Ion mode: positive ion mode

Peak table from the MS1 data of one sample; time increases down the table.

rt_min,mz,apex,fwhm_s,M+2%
10.97,527.230,6.7e1,12,-
10.99,334.246,4.2e1,4,-
11.00,111.979,2.1e1,4,-
11.00,112.960,1.8e1,5,-
11.03,334.241,5.2e1,3,-
11.03,141.954,4.2e1,4,-
11.05,112.515,1.8e1,6,-
11.05,469.231,1.7e1,7,-
11.06,154.988,1.5e1,6,-
11.06,577.260,1.3e1,6,-
11.08,633.179,2.8e1,6,-
11.09,522.334,6.5e1,4,-
11.09,542.315,4.5e1,4,-
11.10,635.179,2.6e1,8,-
11.11,139.984,3.2e1,5,-
11.11,452.232,2.5e1,5,-
11.11,113.015,1.3e1,5,-
11.12,143.958,2.6e1,21,-
11.12,633.191,2.1e1,6,-
11.14,494.306,1.7e1,5,-
11.14,577.251,1.4e1,6,-
11.15,542.307,4.7e1,10,-
11.15,452.240,2.9e1,6,-
11.15,140.992,1.9e1,8,-
11.16,579.274,7.4e1,5,-
11.17,261.217,1.5e1,6,-
11.19,353.262,6.2e1,6,-
11.19,111.518,2.7e1,14,-
11.20,337.268,4.8e1,9,-
11.20,111.515,2.4e1,6,-
11.20,568.230,1.5e1,5,-
11.21,139.988,3.6e1,7,-
11.21,240.097,1.4e1,5,-
11.22,523.295,5.7e1,3,-
11.22,412.202,1.3e1,3,-
11.24,580.276,2.4e1,5,-
11.24,482.311,2.2e1,4,-
11.25,488.242,2.5e1,4,-
11.25,497.293,2.2e1,4,-
11.25,532.330,1.4e1,8,-
11.26,701.364,1.8e1,3,-
11.27,505.247,5.0e1,12,-
11.27,500.274,2.5e1,4,-
11.27,113.012,1.5e1,16,-
11.28,141.956,3.8e1,8,-
11.28,538.285,2.4e1,5,-
11.28,130.962,2.2e1,5,-
11.29,559.166,2.3e1,7,-
11.29,412.207,1.9e1,3,-
11.30,480.290,3.9e1,10,-
11.30,489.260,2.3e1,6,-
11.30,502.319,1.3e1,3,-
11.31,469.226,5.9e1,14,-
11.31,334.240,4.3e1,3,-
11.31,524.261,1.2e1,5,-
11.31,336.258,3.3e1,6,-
11.31,101.066,1.4e1,6,-
11.32,412.198,2.4e1,6,-
11.33,528.236,2.8e1,8,-
11.34,527.225,7.7e1,12,-
11.34,112.955,1.3e1,3,-
11.35,139.989,4.4e1,6,-
11.35,111.517,2.5e1,8,-
11.35,506.252,1.6e1,6,-
11.35,636.186,1.2e1,4,-
11.37,158.961,5.9e1,4,-
11.37,157.083,1.5e1,3,-
11.37,560.177,1.5e1,6,-
11.37,288.628,1.5e1,8,-
11.37,452.227,3.5e1,2,-
11.37,632.178,2.3e1,7,-
11.37,559.177,1.8e1,4,-
11.37,546.352,1.3e1,3,-
11.38,507.260,3.2e1,8,-
11.38,581.265,1.4e1,3,-
11.39,601.262,2.5e1,4,-
11.39,532.349,2.2e1,5,-
11.40,338.270,1.5e1,3,-
11.40,112.517,1.3e1,7,-
11.42,111.513,1.9e1,5,-
11.42,497.300,2.9e1,5,-
11.42,111.980,1.7e1,4,-
11.42,577.212,1.6e1,7,-
11.43,143.960,2.3e1,4,-
11.44,527.221,3.5e1,3,-
11.44,117.953,1.2e1,5,-
11.46,480.282,3.8e1,7,-
11.46,186.956,3.4e1,4,-
11.46,500.269,3.1e1,9,-
11.47,337.271,7.6e1,3,-
11.47,568.219,1.9e1,8,-
11.48,452.233,4.3e1,9,-
11.48,338.265,1.8e1,3,-
11.48,598.296,1.3e1,5,-
11.49,508.259,1.6e1,4,-
11.49,101.064,1.3e1,3,-
11.50,354.269,4.1e1,7,-
11.50,497.299,3.3e1,7,-
11.50,110.018,2.6e1,6,-
11.50,620.245,1.8e1,4,-
11.50,100.008,1.3e1,6,-
11.51,532.336,3.8e1,5,-
11.51,635.190,3.6e1,13,-
11.51,597.288,3.2e1,7,-
11.51,412.195,2.7e1,11,-
11.51,287.621,2.1e1,7,-
11.52,354.264,4.0e1,15,-
11.52,632.176,2.7e1,3,-
11.52,143.955,2.4e1,6,-
11.52,500.255,1.9e1,5,-
11.53,261.215,3.6e1,4,-
11.53,241.878,1.9e1,6,-
11.53,140.991,1.7e1,7,-
11.54,113.014,2.1e1,3,-
11.54,165.986,1.4e1,4,-
11.54,111.980,1.3e1,3,-
11.55,561.255,2.1e1,14,-
11.55,569.224,2.0e1,4,-
11.56,184.981,3.2e1,12,-
11.57,261.219,4.2e1,9,-
11.57,469.232,3.4e1,4,-
11.58,523.278,5.6e1,11,-
11.58,532.338,2.6e1,4,-
11.58,338.269,1.8e1,4,-
11.58,263.234,1.3e1,2,-
11.59,333.238,4.5e1,4,-
11.59,145.954,1.7e1,8,-
11.59,112.514,1.5e1,10,-
11.60,182.965,2.6e1,5,-
11.61,619.266,4.4e1,5,-
11.62,619.255,3.1e1,7,-
11.62,143.956,2.9e1,7,-
11.62,452.234,2.3e1,6,-
11.63,139.984,4.4e1,26,-
11.63,113.010,1.7e1,8,-
11.63,144.987,1.2e1,4,-
11.64,113.015,1.6e1,8,-
11.64,117.957,1.5e1,8,-
11.65,543.310,1.5e1,6,-
11.66,568.216,1.5e1,4,-
11.67,128.950,3.0e1,18,-
11.67,412.199,1.6e1,6,-
11.68,597.289,2.8e1,9,-
11.70,527.228,4.2e1,6,-
11.70,261.223,2.4e1,4,-
11.70,140.991,1.8e1,3,-
11.70,530.247,1.3e1,4,-
11.70,529.235,4.5e1,5,-
11.71,100.010,1.3e1,6,-
11.72,469.227,3.4e1,4,-
11.73,489.252,3.6e1,4,-
11.73,336.267,3.4e1,3,-
11.75,507.260,3.9e1,10,-
11.75,452.228,2.8e1,4,-
11.75,619.274,2.5e1,7,-
11.75,433.227,2.4e1,3,-
11.75,354.268,2.2e1,5,-
11.75,140.996,2.2e1,4,-
11.75,100.007,1.3e1,5,-
11.78,128.948,2.9e1,3,-
11.78,112.513,2.0e1,5,-
11.81,139.984,4.7e1,14,-
11.81,577.387,1.6e1,3,-
11.82,496.336,4.6e1,6,-
11.82,115.964,3.0e1,15,-
11.82,532.346,1.7e1,3,-
11.82,111.981,1.3e1,7,-
11.83,143.958,3.4e1,11,-
11.83,184.985,2.9e1,5,-
11.83,471.230,1.3e1,4,-
11.84,433.227,2.8e1,4,-
11.85,337.274,4.9e1,5,-
11.85,186.963,4.1e1,12,-
11.86,115.961,2.5e1,3,-
11.86,130.963,2.0e1,3,-
11.86,143.961,3.2e1,4,-
11.86,503.340,1.6e1,4,-
11.87,484.377,7.6e1,17,-
11.88,279.225,7.2e1,8,-
11.88,145.955,1.6e1,4,-
11.88,455.193,1.4e1,5,-
11.88,468.364,1.3e1,4,-
11.89,523.266,2.1e1,5,-
11.90,446.315,3.6e1,7,-
11.90,241.878,2.3e1,5,-
11.91,490.328,2.3e1,12,-
11.91,261.218,1.5e1,5,-
11.92,140.992,2.4e1,7,-
11.92,396.325,4.9e1,9,-
11.92,337.268,4.8e1,3,-
11.92,528.396,4.1e1,10,-
11.92,454.370,2.9e1,5,-
11.92,597.298,2.6e1,7,-
11.93,100.509,4.1e1,4,-
11.93,291.243,3.6e1,4,-
11.93,143.957,3.2e1,6,-
11.93,619.266,2.6e1,4,-
11.93,485.379,2.0e1,11,-
11.93,393.324,1.9e1,4,-
11.93,520.329,1.3e1,5,-
11.94,379.301,7.9e1,9,-
11.94,440.351,7.4e1,8,-
11.94,423.326,3.8e1,5,-
11.94,145.949,2.6e1,6,-
11.94,597.298,2.6e1,7,-
11.95,433.228,3.1e1,5,-
11.95,101.068,1.4e1,6,-
11.96,139.987,5.1e1,7,-
11.96,423.322,4.2e1,13,-
11.96,128.950,2.8e1,18,-
11.96,157.997,1.4e1,6,-
11.97,397.330,1.3e1,4,-
11.97,522.277,5.4e1,4,-
11.97,327.247,3.9e1,7,-
11.98,366.322,6.0e1,9,-
11.98,446.307,4.2e1,7,-
11.98,393.305,1.9e1,4,-
11.99,579.280,3.4e1,15,-
11.99,424.344,3.1e1,10,-
11.99,352.294,2.3e1,3,-
11.99,100.013,1.7e1,3,-
11.99,157.081,1.6e1,3,-
12.00,291.249,3.8e1,13,-
12.00,113.963,3.8e1,6,-
12.02,416.303,2.3e1,5,-
12.02,441.357,1.8e1,2,-
12.03,358.260,6.0e1,16,-
12.03,366.317,5.3e1,4,-
12.03,455.279,5.3e1,3,-
12.03,184.986,4.1e1,5,-
12.03,241.878,2.2e1,3,-
12.04,115.962,2.5e1,9,-
12.04,597.296,1.6e1,5,-
12.05,379.304,6.4e1,4,-
12.05,158.958,5.3e1,16,-
12.05,396.332,5.1e1,9,-
12.06,455.296,3.2e1,6,-
12.06,446.308,2.8e1,4,-
12.06,130.964,2.0e1,20,-
12.06,619.255,1.2e1,5,-
12.07,528.399,3.5e1,5,-
12.07,261.223,1.6e1,6,-
12.08,459.320,5.1e1,22,-
12.08,336.285,4.9e1,7,-
12.08,139.982,4.9e1,10,-
12.08,165.983,2.1e1,7,-
12.08,396.320,4.1e1,5,-
12.08,503.349,3.0e1,5,-
12.08,101.071,1.4e1,3,-
12.08,140.950,1.3e1,5,-
12.10,269.206,2.3e1,4,-
12.10,437.337,2.0e1,4,-
12.11,518.311,3.4e1,5,-
12.11,449.287,1.5e1,4,-
12.12,507.271,1.5e1,6,-
12.13,111.979,1.8e1,5,-
12.14,415.299,7.8e1,3,-
12.14,459.329,5.1e1,6,-
12.14,184.981,3.8e1,8,-
12.14,380.315,4.6e1,4,-
12.14,143.955,4.2e1,15,-
12.14,579.283,2.7e1,6,-
12.15,523.349,6.7e1,7,-
12.15,366.321,4.6e1,8,-
12.15,113.963,3.7e1,15,-
12.15,455.197,1.7e1,3,-
12.16,154.965,2.3e1,6,-
12.16,223.986,1.5e1,8,-
12.17,327.249,5.5e1,7,-
12.17,110.016,3.6e1,24,-
12.17,113.009,1.5e1,4,-
12.18,349.282,3.2e1,4,-
12.18,454.371,3.0e1,4,-
12.19,489.328,7.1e1,10,-
12.20,518.305,2.5e1,8,-
12.21,396.323,5.0e1,5,-
12.21,358.258,3.9e1,5,-
12.21,128.949,3.1e1,24,-
12.21,140.991,2.6e1,8,-
12.22,423.328,3.4e1,7,-
12.22,349.288,3.4e1,4,-
12.22,424.350,2.1e1,3,-
12.22,145.956,1.6e1,3,-
12.22,101.066,1.3e1,4,-
12.23,402.285,6.2e1,7,-
12.23,358.265,3.8e1,5,-
12.23,154.970,2.2e1,4,-
12.23,490.323,1.4e1,5,-
12.24,433.233,1.6e1,5,-
12.24,379.295,5.0e1,4,-
12.24,405.248,1.6e1,6,-
12.26,410.341,4.1e1,23,-
12.26,112.514,2.6e1,9,-
12.27,579.295,2.8e1,3,-
12.27,125.966,1.3e1,7,-
12.30,141.954,3.9e1,7,-
12.30,115.964,2.9e1,29,-
12.31,524.352,1.4e1,6,-
12.32,111.517,3.7e1,19,-
12.32,100.008,1.3e1,9,-
12.32,481.318,1.3e1,5,-
12.34,143.959,3.7e1,8,-
12.34,145.951,1.8e1,3,-
12.34,112.952,1.2e1,5,-
12.35,184.980,3.4e1,10,-
12.35,459.320,2.5e1,3,-
12.35,556.426,1.3e1,4,-
12.36,241.883,1.9e1,7,-
12.39,493.305,1.8e1,4,-
12.39,144.979,1.2e1,4,-
12.40,184.978,3.2e1,4,-
12.40,113.013,2.1e1,10,-
12.40,579.288,2.1e1,6,-
12.41,459.328,1.8e1,3,-
12.41,113.962,4.4e1,19,-
12.41,544.324,1.6e1,5,-
12.42,141.958,4.5e1,7,-
12.42,512.402,2.1e1,5,-
12.43,154.965,1.9e1,7,-
12.43,165.982,1.9e1,7,-
12.45,112.516,2.0e1,9,-
12.45,157.081,1.7e1,9,-
12.46,143.960,4.4e1,5,-
12.46,111.517,3.5e1,3,-
12.46,473.338,2.4e1,4,-
12.46,517.360,3.1e1,4,-
12.48,100.011,1.6e1,6,-
12.49,140.996,3.0e1,3,-
12.51,186.951,2.4e1,10,-
12.51,101.070,1.3e1,6,-
12.52,241.882,2.4e1,7,-
12.52,335.259,1.9e1,2,-
12.53,156.983,1.4e1,9,-
12.54,113.009,1.9e1,6,-
12.57,100.506,4.8e1,55,-
12.57,130.964,1.6e1,5,-
12.58,139.985,6.7e1,27,-
12.59,149.023,2.0e1,8,-
12.60,556.431,2.3e1,5,-
12.61,517.367,4.3e1,11,-
12.61,366.363,2.7e1,11,-
12.61,480.303,1.8e1,6,-
12.62,366.368,2.4e1,5,-
12.63,429.312,6.3e1,5,-
12.63,301.139,3.3e1,7,-
12.65,110.016,3.6e1,30,-
12.65,113.015,2.4e1,9,-
12.66,115.964,2.4e1,9,-
12.67,451.349,2.1e1,7,-
12.67,495.390,1.3e1,5,-
12.68,517.355,4.8e1,4,-
12.68,157.082,2.1e1,10,-
12.69,139.987,6.5e1,7,-
12.69,223.985,2.2e1,9,-
12.69,142.986,1.3e1,7,-
12.72,143.961,5.0e1,6,-
12.72,113.959,3.3e1,9,-
12.72,468.374,2.8e1,6,-
12.72,407.327,2.2e1,10,-
12.74,128.948,2.5e1,11,-
12.74,140.949,2.0e1,7,-
12.74,145.954,2.1e1,9,-
12.76,451.365,2.2e1,3,-
12.76,101.073,1.4e1,8,-
12.77,522.338,1.4e1,4,-
12.78,385.287,6.0e1,6,-
12.78,112.958,1.3e1,4,-
12.79,158.960,5.4e1,33,-
12.79,140.992,3.2e1,8,-
12.79,512.407,2.9e1,7,-
12.79,338.273,2.3e1,5,-
12.79,184.982,5.2e1,21,-
12.82,385.282,7.6e1,5,-
12.82,130.966,1.4e1,4,-
12.83,141.953,3.4e1,5,-
12.84,143.958,5.2e1,18,-
12.85,182.959,3.4e1,6,-
12.87,385.289,7.1e1,4,-
12.87,474.338,2.9e1,3,-
12.87,223.981,2.3e1,3,-
12.87,424.362,1.5e1,7,-
12.87,117.958,1.3e1,9,-
12.88,141.959,4.8e1,5,-
12.88,112.517,2.1e1,5,-
12.89,334.308,1.3e1,8,-
12.90,113.962,3.6e1,24,-
12.90,223.989,2.7e1,3,-
12.90,430.319,2.4e1,6,-
12.90,140.956,1.8e1,4,-
12.91,137.963,1.6e1,8,-
12.92,158.955,3.1e1,3,-
12.92,112.513,2.6e1,25,-
12.92,101.067,1.2e1,6,-
12.95,143.960,4.8e1,6,-
12.95,491.279,1.3e1,7,-
12.96,243.888,2.4e1,3,-
12.96,142.987,2.0e1,4,-
12.96,517.352,1.6e1,4,-
12.96,313.894,1.4e1,3,-
12.96,111.518,4.7e1,60,-
